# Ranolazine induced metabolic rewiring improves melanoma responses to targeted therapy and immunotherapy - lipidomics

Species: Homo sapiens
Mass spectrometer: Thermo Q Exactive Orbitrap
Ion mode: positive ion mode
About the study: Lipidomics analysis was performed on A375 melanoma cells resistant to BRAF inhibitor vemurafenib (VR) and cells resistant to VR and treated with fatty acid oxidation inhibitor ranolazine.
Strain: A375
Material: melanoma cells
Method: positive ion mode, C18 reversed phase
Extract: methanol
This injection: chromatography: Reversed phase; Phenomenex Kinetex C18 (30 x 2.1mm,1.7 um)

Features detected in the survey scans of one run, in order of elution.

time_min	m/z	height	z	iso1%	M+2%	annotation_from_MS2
2.61	719.570	1.4e6	1	50	13
2.61	1024.678	1.3e6	1	54	19
2.61	801.552	1.2e6	-	-	-
2.61	591.534	3.7e5	1	37	-
2.61	723.487	3.6e5	1	52	-
2.61	429.373	3.4e5	-	-	-
2.63	730.538	1.2e7	1	44	-	C40H77NO8P+
2.63	664.528	7.6e5	1	44	-	PC O-28:0, C36H74NO7P [M+H]+
2.63	764.542	7.6e5	1	44	-
2.63	447.347	5.1e5	1	31	-
2.63	715.575	4.7e5	-	-	-	SM 35:2;O2, C40H79N2O6P [M+H]+
2.65	790.559	1.6e7	1	47	13
2.65	780.553	7.8e6	1	46	-	PC 36:5, C44H78NO8P [M+H]+
2.65	718.538	5.4e6	1	45	-
2.65	830.568	1.9e6	1	49	-
2.65	605.550	1.8e6	1	45	-	C39H74O5 [M+H-H2O]+
2.65	840.574	1.8e6	1	49	72
2.65	788.591	1.7e6	1	52	-
2.65	838.606	1.4e6	1	52	-
2.65	750.565	9.5e5	1	42	-
2.65	655.566	4.6e5	-	-	-
2.65	932.621	4.0e5	-	-	-
2.65	888.620	3.5e5	1	45	-
2.67	703.575	6.7e7	1	44	10
2.67	756.553	1.4e7	1	48	-
2.67	814.606	2.5e6	1	50	-
2.67	823.652	8.5e5	1	45	-
2.67	816.573	6.4e5	-	-	-
2.67	725.557	5.8e5	-	-	-
2.69	706.538	4.0e7	1	43	10	PC 30:0, C38H76NO8P [M+H]+
2.69	764.591	6.5e6	1	46	-
2.69	744.553	5.6e6	1	47	-	C41H79NO8P+
2.69	776.582	1.0e6	1	46	-
2.69	802.606	9.4e5	1	46	-
2.69	818.568	6.2e5	-	-	-
2.69	837.667	4.5e5	-	-	-
2.69	738.506	4.2e5	1	45	-
2.71	732.553	1.3e8	1	45	-
2.71	790.606	2.0e7	1	48	-
2.71	1464.099	5.0e6	1	85	40
2.71	770.568	5.0e6	1	45	-	C43H81NO8P+
2.71	864.622	3.5e6	1	53	-
2.71	794.567	2.0e6	1	47	-	C45H81NO8P+
2.71	1438.081	1.6e6	1	84	40
2.71	729.590	1.6e6	-	-	-
2.71	856.583	9.4e5	1	53	-
2.71	828.622	7.3e5	1	40	-
2.71	1462.078	6.2e5	1	80	-
2.71	1435.121	4.3e5	-	-	-
2.71	828.550	3.6e5	1	56	-
2.71	852.619	3.5e5	-	-	-
2.73	806.568	2.3e7	1	54	-
2.73	782.568	2.2e7	1	48	-
2.73	816.621	1.9e7	1	48	-
2.73	832.584	1.9e7	1	51	-
2.73	1490.114	5.7e6	1	84	42
2.73	840.621	3.4e6	1	46	-
2.73	717.590	2.5e6	-	-	-
2.73	890.637	2.2e6	1	66	-
2.73	849.668	2.2e6	1	60	-
2.73	875.684	2.1e6	1	54	-
2.73	764.557	1.8e6	1	50	-
2.73	778.607	1.7e6	1	49	-
2.73	764.521	1.7e6	1	48	-
2.73	820.584	1.6e6	1	45	-
2.73	706.589	1.5e6	1	24	-
2.73	863.683	1.3e6	1	52	-
2.73	889.699	1.1e6	-	-	-
2.73	1488.097	8.8e5	1	105	-
2.73	1452.099	6.0e5	1	111	46
2.73	882.599	5.9e5	1	64	-	PC 44:10, C52H84NO8P [M+H]+
2.73	854.568	4.7e5	-	-	-	PC 42:10, C50H80NO8P [M+H]+
2.73	1476.098	4.2e5	1	88	-
2.73	740.558	4.1e5	-	-	-
2.73	369.351	3.9e5	-	-	-
2.73	736.559	3.8e5	-	-	-
2.75	758.569	1.3e8	1	47	-	PC 34:2, C42H80NO8P [M+H]+
2.75	808.583	3.0e7	1	51	-
2.75	720.553	1.2e7	1	43	11	PC 31:0, C39H78NO8P [M+H]+
2.75	866.636	4.2e6	1	54	19
2.75	690.542	1.9e6	1	43	-	PC O-30:1, C38H76NO7P [M+H]+
2.75	1478.114	1.0e6	1	77	-
2.75	690.507	7.9e5	1	42	-
2.75	858.598	7.0e5	1	56	-	PC 42:8, C50H84NO8P [M+H]+
2.78	784.584	5.1e7	1	48	-
2.78	746.569	3.7e7	1	47	-
2.78	842.637	5.8e6	1	55	-
2.78	804.621	4.1e6	1	49	-
2.78	692.558	3.5e6	1	46	12
2.78	722.512	3.4e6	1	39	-	C41H73NO7P+
2.78	716.522	3.4e6	1	41	-	C39H75NO8P+
2.78	892.651	1.4e6	1	49	-
2.78	740.522	1.2e6	1	48	-	C41H75NO8P+
2.78	844.605	8.0e5	1	45	25
2.78	901.699	7.3e5	-	-	-
2.80	834.599	1.0e7	1	54	-	PC 40:6, C48H84NO8P [M+H]+
2.80	716.558	3.0e6	1	45	-
2.80	830.637	2.2e6	1	57	-
2.82	734.568	9.6e7	1	44	11
2.82	772.584	2.2e7	1	47	-	C43H83NO8P+
2.82	766.537	5.8e6	1	48	-	C43H77NO8P+
2.82	792.622	4.9e6	1	53	-
2.82	742.537	3.8e6	1	42	-	C39H78NNaO8P+
2.82	731.606	3.3e6	1	48	10
2.82	766.573	3.2e6	1	47	-
2.82	1468.129	1.9e6	1	84	34
2.82	742.574	1.8e6	1	53	-
2.82	822.598	1.2e6	1	46	-	C47H85NO8P+
2.82	1467.117	1.1e6	-	-	-
2.82	816.587	7.8e5	1	47	-
2.82	851.683	5.7e5	1	44	-
2.82	674.512	3.6e5	-	-	-
2.82	850.636	3.6e5	-	-	-
2.84	760.584	3.1e8	1	48	-	C42H82NO8P [M+H]+
2.84	810.599	1.2e7	1	52	-	PC 38:4, C46H84NO8P [M+H]+
2.84	818.637	1.1e7	1	51	13
2.84	748.528	6.2e6	1	51	-
2.84	792.589	5.2e6	1	51	-
2.84	768.589	4.6e6	1	49	-
2.84	1494.145	3.7e6	1	81	-
2.84	818.603	2.1e6	1	51	-
2.84	706.573	1.6e6	1	33	12
2.84	1493.132	1.4e6	-	-	-
2.84	877.700	1.2e6	1	56	-
2.84	891.715	8.2e5	1	59	-
2.84	736.529	4.7e5	1	50	-
2.84	190.144	4.5e5	-	-	-
2.84	798.541	3.4e5	1	72	-
2.86	724.527	9.9e6	1	44	16
2.86	794.604	6.9e6	1	52	-
2.86	774.543	3.0e6	1	55	-	C45H77NO7P+
2.86	798.598	1.9e6	1	65	-
2.86	536.165	1.1e6	1	50	26
2.86	700.528	9.3e5	1	54	-
2.86	1484.102	7.0e5	-	-	-
2.86	860.615	6.0e5	1	61	-
2.86	692.522	4.0e5	-	-	-
2.86	1486.116	3.9e5	-	-	-
2.88	786.600	1.3e8	1	49	-
2.88	750.543	1.6e7	1	47	-
2.88	748.584	1.3e7	1	47	11
2.88	718.538	1.0e7	1	45	-
2.88	836.615	8.5e6	1	54	-
2.88	844.653	6.0e6	1	55	-
2.88	846.621	6.7e5	-	-	-
2.88	903.715	6.6e5	1	62	-
2.88	872.638	6.3e5	1	40	-	PS 42:2, C48H90NO10P [M+H]+
2.88	806.637	4.1e5	1	49	-
2.88	577.518	3.7e5	1	49	-
2.88	787.679	3.6e5	-	-	-
2.88	917.732	3.4e5	1	76	-
2.90	774.600	3.1e7	1	47	-
2.90	744.553	2.3e7	1	46	-
2.90	718.574	1.3e7	1	47	-	PC O-32:1, C40H80NO7P [M+H]+
2.90	812.615	1.2e7	1	47	-	PC 38:3, C46H86NO8P [M+H]+
2.90	792.553	5.2e6	1	52	-
2.90	862.631	1.6e6	1	53	-	PC 42:6, C50H88NO8P [M+H]+
2.90	520.509	1.5e6	1	37	-	Cer 34:1;O2, C34H67NO3 [M+H-H2O]+
2.90	832.652	1.4e6	1	47	-
2.90	824.614	9.9e5	1	49	-
2.90	778.643	8.2e5	1	50	-
2.90	603.534	7.8e5	1	59	-
2.90	870.668	6.0e5	1	57	-
2.90	809.649	5.7e5	-	-	-
2.90	1479.152	5.7e5	-	-	-
2.90	894.667	5.1e5	1	61	-
2.90	763.546	4.0e5	-	-	-
2.92	746.605	5.5e7	1	45	-
2.92	720.589	2.3e7	1	46	10	PC O-32:0, C40H82NO7P [M+H]+
2.92	744.590	1.3e7	1	46	-
2.92	768.553	1.2e7	1	51	26
2.92	800.615	7.9e6	1	51	-	C45H87NO8P+
2.92	794.568	6.6e6	1	51	-
2.92	764.558	2.4e6	1	53	-
2.92	804.659	2.1e6	1	45	-
2.92	738.543	2.0e6	1	49	24	PC O-34:5, C42H76NO7P [M+H]+
2.92	676.528	1.6e6	1	39	-	C37H74NO7P [M+H]+
2.92	538.519	1.1e6	1	46	-	Cer 34:1;O2, C34H67NO3 [M+H]+
2.92	1481.172	7.2e5	-	-	-
2.92	714.543	5.0e5	1	32	-
2.92	627.534	4.0e5	-	-	-
2.94	762.598	1.0e8	1	43	11
2.94	702.543	9.8e6	1	45	-	C39H77NO7P+
2.94	770.605	5.5e6	1	41	-
2.94	820.618	4.1e6	1	53	-
2.94	759.637	1.4e6	-	-	-
2.94	1462.118	3.5e5	-	-	-
2.96	788.614	1.1e8	1	47	13	PC 36:1, C44H86NO8P [M+H]+
2.96	752.559	1.7e7	1	48	14
2.96	772.621	1.0e7	1	47	-	PC O-36:2, C44H86NO7P [M+H]+
2.96	776.558	8.5e6	1	49	-
2.96	796.620	5.4e6	1	49	-
2.96	728.559	4.5e6	1	41	-
2.96	822.634	4.1e6	1	52	-
2.96	838.630	3.9e6	1	52	-
2.96	785.652	3.8e6	1	54	-
2.96	734.604	3.3e6	1	46	10
2.96	732.589	2.8e6	1	59	-
2.96	820.652	2.7e6	1	49	-
2.96	184.073	2.1e6	-	-	-	C5H15NO4P+
